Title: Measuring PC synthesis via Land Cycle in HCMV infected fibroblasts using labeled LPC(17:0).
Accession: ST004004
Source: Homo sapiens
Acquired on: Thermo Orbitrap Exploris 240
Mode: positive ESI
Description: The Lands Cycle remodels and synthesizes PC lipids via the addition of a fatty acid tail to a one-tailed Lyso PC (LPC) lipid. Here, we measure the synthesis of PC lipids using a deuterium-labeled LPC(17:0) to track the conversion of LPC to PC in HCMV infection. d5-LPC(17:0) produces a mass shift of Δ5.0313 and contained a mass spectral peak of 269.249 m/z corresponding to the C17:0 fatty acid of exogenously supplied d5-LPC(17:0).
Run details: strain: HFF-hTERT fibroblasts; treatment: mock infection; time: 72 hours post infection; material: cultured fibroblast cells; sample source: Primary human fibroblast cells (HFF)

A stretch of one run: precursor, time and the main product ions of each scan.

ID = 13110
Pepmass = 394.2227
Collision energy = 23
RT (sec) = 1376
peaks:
262.226   100%, 130.145   87%, 89.875   85%, 56.897   81%
//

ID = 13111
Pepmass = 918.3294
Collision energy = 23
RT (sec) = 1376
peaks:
325.113   100%, 593.431   42%, 819.385   39%, 722.438   38%, 543.091   37%,
262.862   33%, 880.595   31%, 257.105   30%
//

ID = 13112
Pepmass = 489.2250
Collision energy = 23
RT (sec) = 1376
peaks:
489.225   100%, 418.993   7%, 158.054   7%, 126.017   6%, 103.125   6%,
433.004   6%, 250.297   6%, 310.300   6%, 400.986   6%, 66.035   5%
//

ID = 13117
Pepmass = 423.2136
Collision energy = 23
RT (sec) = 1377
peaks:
423.214   100%, 154.857   9%, 146.970   8%, 103.128   8%, 380.071   8%,
191.084   8%, 214.985   7%, 81.030   7%
//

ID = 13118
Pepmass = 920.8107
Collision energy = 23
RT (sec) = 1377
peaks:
325.111   100%, 830.645   54%, 493.503   47%
//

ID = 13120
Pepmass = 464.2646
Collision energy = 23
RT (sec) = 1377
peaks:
55.082   100%, 86.987   99%, 404.943   94%, 130.823   94%, 88.991   85%,
337.805   82%, 435.466   81%, 315.796   81%, 184.820   78%
//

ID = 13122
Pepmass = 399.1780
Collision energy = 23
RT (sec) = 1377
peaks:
399.178   100%, 147.977   2%, 203.070   1%, 74.018   1%
//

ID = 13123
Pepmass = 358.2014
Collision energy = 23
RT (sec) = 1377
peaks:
194.202   100%, 109.110   99%, 100.111   97%, 353.380   93%, 157.967   86%,
236.963   83%
//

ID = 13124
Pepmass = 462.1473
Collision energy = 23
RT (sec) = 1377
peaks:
129.638   100%, 239.638   90%, 84.811   88%, 84.411   88%, 84.880   85%
//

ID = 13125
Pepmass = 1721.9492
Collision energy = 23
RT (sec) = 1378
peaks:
1721.965   100%, 1122.432   32%, 344.135   30%, 1023.316   29%, 505.806   29%,
184.395   28%, 1370.900   27%, 510.497   27%, 292.972   25%, 169.475   24%
//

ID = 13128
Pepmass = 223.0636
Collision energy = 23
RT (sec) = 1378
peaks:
223.064   100%, 175.948   14%, 83.034   13%, 162.970   13%, 108.066   12%
//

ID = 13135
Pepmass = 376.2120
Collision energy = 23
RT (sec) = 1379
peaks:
54.049   100%, 75.001   92%, 332.028   85%, 244.997   75%
//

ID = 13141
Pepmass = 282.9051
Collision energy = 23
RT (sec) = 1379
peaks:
75.924   100%, 80.107   100%, 87.080   92%
//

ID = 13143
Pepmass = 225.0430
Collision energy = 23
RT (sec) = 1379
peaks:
225.043   100%, 54.052   36%, 100.113   33%, 57.026   31%
//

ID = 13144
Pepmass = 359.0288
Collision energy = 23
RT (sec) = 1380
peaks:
352.798   100%, 107.082   94%, 323.096   93%, 111.900   90%
//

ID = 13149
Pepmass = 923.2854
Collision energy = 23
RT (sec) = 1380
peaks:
923.285   100%, 493.364   7%, 148.006   7%, 257.028   7%, 749.694   7%,
906.951   7%, 419.297   6%, 198.128   6%, 204.758   6%
//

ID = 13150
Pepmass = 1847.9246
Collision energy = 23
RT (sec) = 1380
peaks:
1470.770   100%, 1346.428   83%, 163.292   69%, 200.428   67%, 163.509   66%
//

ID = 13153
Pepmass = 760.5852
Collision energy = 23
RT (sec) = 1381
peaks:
299.062   100%, 505.105   82%, 184.073   80%, 300.062   52%, 301.059   44%,
430.090   42%, 431.087   42%, 429.089   39%, 361.027   36%, 281.052   35%
//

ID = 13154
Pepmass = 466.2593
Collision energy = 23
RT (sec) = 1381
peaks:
388.468   100%, 402.246   90%, 87.026   89%, 365.076   87%, 221.981   87%,
71.009   87%, 67.090   84%
//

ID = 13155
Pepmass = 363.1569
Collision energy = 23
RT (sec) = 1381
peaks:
363.157   100%, 233.055   47%, 294.879   30%, 250.818   17%, 142.994   16%,
277.131   15%, 153.820   15%
//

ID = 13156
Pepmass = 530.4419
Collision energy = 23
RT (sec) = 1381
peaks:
200.150   100%, 125.016   84%, 112.093   82%, 488.671   82%, 132.822   81%,
126.082   81%, 61.025   80%, 122.992   77%
//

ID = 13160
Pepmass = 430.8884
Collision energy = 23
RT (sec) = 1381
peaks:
361.027   100%, 357.904   35%, 365.785   34%, 233.054   33%, 106.861   32%,
112.858   31%, 126.005   31%
//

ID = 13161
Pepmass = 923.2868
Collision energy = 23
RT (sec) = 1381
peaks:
923.286   100%, 529.180   14%, 286.265   11%, 461.119   11%, 549.364   11%,
481.536   10%, 378.264   10%, 367.789   9%, 539.789   9%
//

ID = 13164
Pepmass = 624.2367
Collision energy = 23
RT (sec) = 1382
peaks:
295.102   100%, 239.095   91%, 221.085   82%, 214.995   74%, 160.101   71%,
88.978   71%, 203.763   64%, 481.588   63%, 407.411   62%, 266.863   61%
//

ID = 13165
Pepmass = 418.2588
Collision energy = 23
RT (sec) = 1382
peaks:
93.002   100%, 84.937   94%, 150.197   93%, 118.017   88%, 191.908   86%,
322.884   85%, 135.906   84%, 152.934   78%
//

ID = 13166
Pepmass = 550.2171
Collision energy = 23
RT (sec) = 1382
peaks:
350.872   100%, 111.863   99%, 114.918   96%, 411.108   93%, 538.111   91%,
78.106   88%
//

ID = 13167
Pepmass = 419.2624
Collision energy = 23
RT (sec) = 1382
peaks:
289.809   100%, 141.229   93%, 57.435   82%, 53.502   82%, 58.147   81%,
161.767   80%, 110.789   80%, 116.458   77%, 70.421   77%, 120.707   72%
//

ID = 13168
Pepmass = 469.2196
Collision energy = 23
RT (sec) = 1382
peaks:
469.220   100%, 88.978   22%, 281.137   20%, 119.153   19%, 382.989   19%,
178.002   17%, 299.033   17%, 104.934   17%
//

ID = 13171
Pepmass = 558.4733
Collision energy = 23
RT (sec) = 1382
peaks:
137.717   100%, 69.499   98%, 88.052   94%, 93.591   93%, 90.506   89%,
64.683   88%, 164.563   86%, 247.292   81%
//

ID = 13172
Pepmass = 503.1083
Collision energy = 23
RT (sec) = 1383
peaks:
299.061   100%, 415.036   75%, 149.045   23%, 344.977   22%, 404.430   18%,
281.051   18%, 299.043   17%, 152.979   16%, 217.750   16%, 498.692   16%
//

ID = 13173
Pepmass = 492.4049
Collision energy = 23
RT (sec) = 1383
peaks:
53.540   100%, 56.421   90%, 57.256   80%, 97.103   78%, 53.567   77%,
58.123   74%, 77.060   72%, 53.808   72%, 103.425   72%, 164.645   71%
//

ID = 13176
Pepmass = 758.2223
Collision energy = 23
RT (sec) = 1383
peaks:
299.062   100%, 503.107   55%, 429.088   54%, 355.070   37%, 415.036   37%,
359.028   35%, 281.051   26%, 239.094   21%, 221.084   17%, 225.043   10%
//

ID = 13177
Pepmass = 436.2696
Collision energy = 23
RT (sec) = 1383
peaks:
319.696   100%, 61.947   90%, 277.973   90%, 225.967   88%, 397.750   86%,
432.993   83%, 53.909   82%, 168.132   77%, 61.895   76%, 165.975   74%
//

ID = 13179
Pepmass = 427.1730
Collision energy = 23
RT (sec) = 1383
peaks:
427.172   100%, 336.411   14%, 101.944   12%, 135.039   12%
//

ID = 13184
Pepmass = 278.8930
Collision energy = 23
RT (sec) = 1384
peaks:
233.188   100%, 102.136   85%, 51.981   83%, 90.003   80%
//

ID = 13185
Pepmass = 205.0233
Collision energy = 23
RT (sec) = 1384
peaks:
205.023   100%, 88.978   23%, 87.053   12%
//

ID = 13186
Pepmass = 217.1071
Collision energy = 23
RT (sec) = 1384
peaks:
217.108   100%, 155.070   21%, 137.377   16%, 52.545   16%, 183.254   15%,
150.323   15%, 199.292   15%, 70.835   14%, 51.236   14%
//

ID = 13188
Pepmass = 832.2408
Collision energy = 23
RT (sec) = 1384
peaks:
355.070   100%, 299.063   31%, 239.095   25%, 221.085   20%, 415.037   16%,
281.053   12%, 429.086   11%, 806.985   8%, 374.102   8%, 129.937   8%
//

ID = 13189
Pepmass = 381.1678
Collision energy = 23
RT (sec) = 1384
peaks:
381.167   100%, 88.970   6%, 193.249   5%, 162.863   5%, 135.030   5%,
107.973   4%, 150.923   4%, 159.178   4%
//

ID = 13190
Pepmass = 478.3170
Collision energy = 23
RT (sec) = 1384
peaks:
88.978   100%, 64.992   86%, 470.767   84%, 397.952   82%, 76.049   81%,
474.833   80%, 187.797   78%, 146.957   77%, 434.115   74%, 50.948   73%
//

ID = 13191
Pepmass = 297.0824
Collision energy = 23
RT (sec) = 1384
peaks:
52.371   100%, 94.259   90%, 155.035   89%, 152.361   85%, 270.959   82%,
61.316   81%, 200.314   77%, 215.675   71%
//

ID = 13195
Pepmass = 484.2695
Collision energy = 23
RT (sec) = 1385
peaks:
484.274   100%, 324.779   46%, 175.926   41%, 476.314   40%, 442.861   39%,
215.068   38%, 145.122   35%, 168.862   34%, 305.150   33%
//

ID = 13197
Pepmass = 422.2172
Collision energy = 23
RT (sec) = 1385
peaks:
392.974   100%, 61.921   97%, 56.007   87%, 153.857   86%
//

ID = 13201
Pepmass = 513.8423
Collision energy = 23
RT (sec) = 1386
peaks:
260.977   100%, 408.326   83%, 149.159   80%, 131.953   76%
//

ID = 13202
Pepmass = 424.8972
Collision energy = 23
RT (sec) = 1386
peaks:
213.109   100%, 51.015   87%, 152.865   87%, 386.021   75%, 411.308   73%
//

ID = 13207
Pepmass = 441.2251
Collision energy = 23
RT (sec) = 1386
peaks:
441.225   100%, 106.958   4%, 386.330   4%, 189.974   4%, 390.244   3%,
65.881   3%
//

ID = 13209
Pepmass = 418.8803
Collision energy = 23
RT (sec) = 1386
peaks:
93.016   100%, 123.830   100%, 68.061   90%, 130.073   87%, 112.962   83%,
175.098   83%
//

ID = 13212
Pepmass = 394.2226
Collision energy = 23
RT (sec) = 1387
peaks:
364.914   100%, 117.024   93%, 98.873   91%, 73.056   87%, 54.048   85%,
156.814   79%
//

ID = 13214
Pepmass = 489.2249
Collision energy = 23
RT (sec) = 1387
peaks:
489.225   100%, 72.040   6%, 269.753   6%, 225.121   5%, 473.983   5%,
421.907   5%, 404.460   5%, 239.064   5%
//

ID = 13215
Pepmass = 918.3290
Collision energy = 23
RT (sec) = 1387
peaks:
325.114   100%, 261.864   92%, 440.317   91%, 774.364   78%, 348.376   76%,
717.876   74%
//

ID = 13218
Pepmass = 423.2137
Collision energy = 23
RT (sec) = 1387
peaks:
423.214   100%, 193.110   7%, 85.990   7%, 169.007   7%, 312.735   6%,
93.069   6%, 337.717   6%, 135.982   6%
//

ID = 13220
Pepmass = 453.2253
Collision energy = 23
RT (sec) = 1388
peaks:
453.224   100%, 239.738   28%, 85.065   26%, 211.166   25%, 173.160   25%,
203.071   23%, 187.168   22%
//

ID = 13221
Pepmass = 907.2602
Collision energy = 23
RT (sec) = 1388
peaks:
361.292   100%, 656.471   89%, 790.882   89%, 138.974   85%
//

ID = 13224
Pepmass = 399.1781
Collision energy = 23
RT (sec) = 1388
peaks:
399.178   100%, 259.753   2%, 57.054   2%, 258.968   2%, 213.750   2%,
79.021   2%, 149.154   2%, 135.890   2%, 147.089   2%, 52.947   1%
//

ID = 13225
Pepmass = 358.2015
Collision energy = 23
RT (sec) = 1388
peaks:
195.044   100%, 122.096   99%, 205.772   97%, 105.864   97%, 358.202   96%,
330.801   96%, 54.936   93%, 91.997   90%, 88.926   88%, 141.857   87%
//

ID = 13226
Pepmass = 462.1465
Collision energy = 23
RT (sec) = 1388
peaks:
253.143   100%, 146.919   99%, 135.057   96%, 111.089   94%, 97.920   91%
//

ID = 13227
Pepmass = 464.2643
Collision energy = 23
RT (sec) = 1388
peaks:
173.130   100%, 146.163   94%, 271.136   81%, 98.116   78%, 401.977   78%
//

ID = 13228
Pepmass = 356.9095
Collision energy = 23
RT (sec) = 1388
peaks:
289.251   100%, 99.077   98%, 340.798   98%, 92.914   96%, 127.157   94%,
251.276   93%, 63.995   93%
//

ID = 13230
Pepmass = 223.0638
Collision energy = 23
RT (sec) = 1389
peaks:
223.064   100%, 122.154   11%, 179.826   9%
//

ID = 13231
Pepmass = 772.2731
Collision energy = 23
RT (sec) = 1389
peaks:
107.967   100%, 142.884   87%, 221.084   81%, 134.989   78%, 387.665   76%,
606.690   76%, 668.926   74%, 109.847   73%
//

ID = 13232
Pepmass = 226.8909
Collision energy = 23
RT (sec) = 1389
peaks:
226.891   100%, 52.079   60%, 108.050   49%
//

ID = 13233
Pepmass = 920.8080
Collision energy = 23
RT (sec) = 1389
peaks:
325.113   100%, 567.361   85%, 385.363   73%, 105.866   69%, 380.267   65%,
100.001   64%
//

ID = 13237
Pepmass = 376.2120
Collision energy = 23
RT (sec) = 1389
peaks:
126.846   100%, 288.336   94%, 108.105   89%, 82.089   88%, 215.823   85%
//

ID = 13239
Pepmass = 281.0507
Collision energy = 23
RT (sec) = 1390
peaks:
281.051   100%, 167.205   46%, 53.932   45%, 50.019   44%, 71.883   43%
//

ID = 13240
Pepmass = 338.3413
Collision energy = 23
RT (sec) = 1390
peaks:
338.341   100%, 300.596   22%, 199.251   22%, 125.430   20%, 60.695   20%,
116.371   20%, 66.347   20%, 65.788   20%, 288.547   20%, 68.669   19%
//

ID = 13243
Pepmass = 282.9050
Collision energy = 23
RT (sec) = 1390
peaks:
232.929   100%, 116.028   87%, 86.012   86%, 167.165   85%, 88.952   80%,
198.250   79%, 116.986   75%, 105.993   75%, 167.815   75%
//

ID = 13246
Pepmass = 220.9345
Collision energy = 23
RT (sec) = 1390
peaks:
90.977   100%, 193.122   21%, 182.014   20%
//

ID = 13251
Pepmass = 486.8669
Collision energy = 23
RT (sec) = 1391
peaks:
226.980   100%, 297.674   92%, 111.053   80%, 60.092   76%
//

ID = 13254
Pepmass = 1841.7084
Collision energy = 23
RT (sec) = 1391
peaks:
738.287   100%, 202.066   93%, 931.254   81%, 1023.919   78%, 1468.459   78%,
710.336   75%, 170.901   74%, 602.882   74%, 179.651   73%, 299.602   73%
//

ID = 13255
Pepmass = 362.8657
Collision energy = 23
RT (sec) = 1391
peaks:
233.055   100%, 202.066   66%, 294.878   63%, 260.874   50%, 191.052   41%,
317.267   40%, 59.073   36%
//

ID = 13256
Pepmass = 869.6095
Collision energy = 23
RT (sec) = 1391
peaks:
708.543   100%, 190.047   40%, 349.068   38%, 518.400   37%, 584.553   36%,
514.595   35%, 256.305   35%, 118.955   32%, 234.059   32%
//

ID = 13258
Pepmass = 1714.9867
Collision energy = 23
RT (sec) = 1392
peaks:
202.065   100%, 387.891   68%, 357.920   63%, 329.419   61%, 211.999   60%,
220.163   59%, 467.745   56%, 257.053   56%, 169.322   55%, 282.452   52%
//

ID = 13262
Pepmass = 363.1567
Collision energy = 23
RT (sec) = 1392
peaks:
363.155   100%, 233.055   32%, 294.878   22%, 243.952   18%, 91.115   16%
//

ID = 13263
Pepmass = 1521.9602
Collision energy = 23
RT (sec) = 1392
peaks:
1521.979   100%, 733.868   26%, 1420.635   25%, 1152.680   24%, 1034.144   23%,
165.417   23%, 165.945   23%, 199.857   22%, 633.054   20%, 371.681   19%
//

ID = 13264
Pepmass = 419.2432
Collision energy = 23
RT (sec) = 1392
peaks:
126.808   100%, 63.446   84%, 85.575   84%, 56.464   84%, 71.692   84%,
51.526   82%, 95.211   80%, 84.490   78%, 107.326   77%, 108.015   76%
//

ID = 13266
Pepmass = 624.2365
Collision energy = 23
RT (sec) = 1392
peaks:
239.095   100%, 188.804   68%, 351.316   62%, 603.679   60%, 551.392   58%,
502.229   58%, 433.106   56%, 144.176   54%, 379.315   54%, 474.151   53%
//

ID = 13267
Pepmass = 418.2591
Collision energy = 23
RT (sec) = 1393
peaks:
136.090   100%, 175.918   99%, 158.153   98%, 248.315   96%, 84.997   71%
//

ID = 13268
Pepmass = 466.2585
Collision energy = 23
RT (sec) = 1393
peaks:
222.147   100%, 179.221   84%, 249.955   78%, 113.037   78%, 58.889   77%,
240.984   76%, 81.003   74%, 101.935   73%, 107.142   73%, 119.124   71%
//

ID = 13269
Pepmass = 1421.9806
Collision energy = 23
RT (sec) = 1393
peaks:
1421.977   100%, 989.027   19%, 1354.979   17%, 1002.032   17%, 1073.252   15%,
691.163   15%, 555.503   14%, 439.176   14%, 507.877   13%, 160.035   13%
//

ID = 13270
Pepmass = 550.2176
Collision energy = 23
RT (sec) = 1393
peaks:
99.245   100%, 104.721   90%, 64.977   87%, 69.540   80%, 512.067   80%,
76.462   79%, 110.547   79%, 352.397   78%, 115.783   77%, 114.479   76%
//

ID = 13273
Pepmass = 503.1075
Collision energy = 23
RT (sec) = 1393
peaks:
299.062   100%, 415.036   68%, 281.052   24%, 239.096   23%, 358.764   22%,
171.219   22%, 64.036   21%, 88.887   21%, 233.010   20%
//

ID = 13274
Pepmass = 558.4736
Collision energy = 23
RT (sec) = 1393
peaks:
486.874   100%, 119.991   95%, 271.961   95%, 119.081   89%
//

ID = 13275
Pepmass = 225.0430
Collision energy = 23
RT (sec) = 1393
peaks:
203.085   100%, 225.043   75%, 111.018   19%
//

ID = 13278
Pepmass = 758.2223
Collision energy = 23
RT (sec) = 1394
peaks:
299.061   100%, 429.089   57%, 503.107   52%, 355.070   43%, 359.028   40%,
415.036   39%, 281.051   32%, 239.095   22%, 221.084   12%, 167.055   12%
//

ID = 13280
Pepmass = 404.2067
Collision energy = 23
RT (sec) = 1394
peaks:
88.978   100%, 144.000   67%, 170.830   67%, 129.063   63%, 119.926   61%,
61.069   61%, 140.861   61%
//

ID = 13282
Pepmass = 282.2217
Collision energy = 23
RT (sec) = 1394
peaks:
282.221   100%, 264.856   32%, 200.063   29%, 52.069   28%, 209.086   25%
//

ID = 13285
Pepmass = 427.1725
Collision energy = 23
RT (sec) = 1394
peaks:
427.173   100%, 341.020   16%, 367.175   14%, 135.946   13%
//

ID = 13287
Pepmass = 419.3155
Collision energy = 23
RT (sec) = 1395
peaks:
178.580   100%, 95.083   92%, 74.592   88%, 62.116   85%, 51.660   82%,
332.662   79%, 81.301   75%, 106.256   74%, 55.208   72%
//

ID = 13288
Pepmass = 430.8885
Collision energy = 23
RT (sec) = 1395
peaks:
361.028   100%, 360.027   69%, 320.111   53%, 225.985   50%, 90.059   49%
//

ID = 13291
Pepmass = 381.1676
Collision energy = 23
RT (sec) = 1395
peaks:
381.168   100%, 297.161   5%, 263.326   5%, 293.786   5%, 83.019   5%,
148.841   5%, 82.903   5%, 60.942   5%, 140.158   4%
//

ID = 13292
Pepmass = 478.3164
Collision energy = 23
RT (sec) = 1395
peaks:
144.005   100%, 356.870   94%, 271.805   81%, 104.129   70%
//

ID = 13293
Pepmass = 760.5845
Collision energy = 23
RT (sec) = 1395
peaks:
299.062   100%, 505.105   63%, 431.088   54%, 301.058   53%, 417.034   47%,
300.062   43%, 355.071   38%, 281.051   37%, 357.069   33%, 429.090   33%
//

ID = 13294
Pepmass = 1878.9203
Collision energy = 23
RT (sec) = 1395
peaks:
1311.035   100%, 209.845   93%, 1451.108   92%, 376.017   91%, 174.302   86%,
241.880   77%, 254.370   77%, 379.680   76%, 158.844   76%, 183.979   75%
//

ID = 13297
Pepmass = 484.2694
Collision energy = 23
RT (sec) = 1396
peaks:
484.275   100%, 56.895   69%, 76.039   63%, 252.727   61%, 78.075   60%,
141.100   59%, 152.936   57%, 345.367   53%
//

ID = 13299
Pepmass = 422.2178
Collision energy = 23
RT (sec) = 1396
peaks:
282.887   100%, 201.199   90%, 234.754   90%, 377.959   90%, 318.920   86%,
131.864   85%, 415.305   84%, 51.966   81%, 109.949   81%
//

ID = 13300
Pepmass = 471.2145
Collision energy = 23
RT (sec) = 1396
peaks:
471.213   100%, 141.027   21%, 165.121   20%, 351.018   19%, 223.765   18%,
403.757   18%, 60.937   17%
//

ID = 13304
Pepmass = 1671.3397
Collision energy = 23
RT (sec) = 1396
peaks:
171.657   100%, 189.492   99%, 1148.320   97%, 496.657   96%, 1203.277   95%,
518.717   94%, 358.266   92%, 1064.214   89%, 817.746   88%, 196.860   86%
//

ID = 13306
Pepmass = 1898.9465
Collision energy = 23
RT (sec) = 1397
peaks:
1075.932   100%, 1878.782   93%, 1634.943   92%, 495.103   91%, 338.853   87%,
310.655   85%, 386.421   84%, 151.896   81%, 156.921   79%, 227.648   79%
//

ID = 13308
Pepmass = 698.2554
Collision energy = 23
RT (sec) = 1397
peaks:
295.103   100%, 239.095   82%, 369.121   82%, 221.084   61%, 225.042   37%,
299.061   34%, 171.145   28%, 270.307   28%, 74.026   26%, 127.937   23%
//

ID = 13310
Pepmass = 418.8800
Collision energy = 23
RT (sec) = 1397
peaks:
416.212   100%, 164.929   95%, 169.154   88%, 242.959   86%, 97.117   82%,
75.962   80%, 73.015   77%, 219.135   71%
//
